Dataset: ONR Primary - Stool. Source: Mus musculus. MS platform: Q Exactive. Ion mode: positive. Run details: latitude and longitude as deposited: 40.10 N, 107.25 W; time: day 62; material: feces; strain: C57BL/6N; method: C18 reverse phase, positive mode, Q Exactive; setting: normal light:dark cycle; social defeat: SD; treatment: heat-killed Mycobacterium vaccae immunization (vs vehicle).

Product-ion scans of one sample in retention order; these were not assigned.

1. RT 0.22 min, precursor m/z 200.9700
84.9597  4; 116.9882  4; 134.9987  26; 141.1020  2; 144.9831  3; 153.0093  11; 162.9937  26; 172.9779  12; 190.9885  100; 191.9895  7; 200.9727  20

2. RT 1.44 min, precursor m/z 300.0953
65.0970  6; 70.0653  8; 73.9413  6; 84.0810  9; 114.0670  8; 128.1064  6; 300.0955  100

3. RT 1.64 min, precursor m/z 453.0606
238.0397  27; 239.2398  7; 264.0177  62; 282.0286  100; 453.0608  35

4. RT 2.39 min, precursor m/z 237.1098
84.0808  24; 86.0968  9; 95.0371  11; 101.0602  11; 117.0706  12; 121.0650  11; 130.1699  10; 158.0810  11; 163.0757  17; 173.1324  19; 237.1093  100

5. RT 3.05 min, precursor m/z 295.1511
84.0810  13; 172.0875  7; 198.8000  5; 277.0955  7; 295.1502  100

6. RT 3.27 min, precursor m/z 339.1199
84.0809  4; 276.1976  2; 321.1657  3; 327.8459  2; 339.1205  100

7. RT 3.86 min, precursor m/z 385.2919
86.0974  3; 91.9136  7; 333.0189  4; 385.2941  100

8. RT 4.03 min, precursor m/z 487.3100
69.0338  61; 69.0704  53; 83.0489  60; 95.0852  70; 107.0856  100; 111.0443  96; 121.1008  61; 131.0860  64; 133.1010  74; 133.8489  57; 161.1333  72; 172.0959  62; 173.1316  66; 195.0435  61; 355.2413  76

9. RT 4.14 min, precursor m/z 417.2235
67.0548  6; 70.0656  10; 81.0702  6; 86.0604  9; 95.0855  7; 107.0856  5; 109.1009  7; 133.1012  9; 167.0701  20; 173.0594  7; 181.0494  8; 181.1827  5; 184.9746  5; 186.2117  5; 292.1178  10; 399.3215  11; 417.2243  100

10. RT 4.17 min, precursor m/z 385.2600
67.0548  33; 74.0320  33; 74.0716  100; 78.1067  33; 95.0855  47; 98.9129  44; 107.0860  49; 109.1011  42; 143.0864  40; 214.2197  44; 281.8824  40; 306.0171  46; 331.0001  42

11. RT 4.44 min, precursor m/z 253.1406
81.0698  8; 91.9141  7; 95.0855  9; 145.1012  13; 149.1263  9; 157.1016  11; 159.1162  11; 174.9697  8; 182.1748  8; 185.1322  14; 231.1140  9; 253.1394  100

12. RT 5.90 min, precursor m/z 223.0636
161.9785  42; 223.0638  100

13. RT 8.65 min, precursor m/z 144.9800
62.9294  19; 103.9555  13; 121.9661  100; 144.9820  4

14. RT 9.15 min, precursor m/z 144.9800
62.9295  18; 103.9556  12; 121.9662  100; 144.9823  3

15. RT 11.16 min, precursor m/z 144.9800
62.9295  18; 103.9555  12; 121.9662  100

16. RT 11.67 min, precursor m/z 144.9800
62.9294  22; 103.9555  17; 121.9661  100; 144.9825  3

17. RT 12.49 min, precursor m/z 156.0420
50.9466  5; 72.9373  44; 74.0966  12; 88.9775  5; 90.9476  13; 102.9484  7; 113.9637  58; 114.9640  8; 115.9639  7; 130.0629  6; 131.9742  26; 132.9586  8; 132.9749  6; 140.9510  6; 156.0420  100
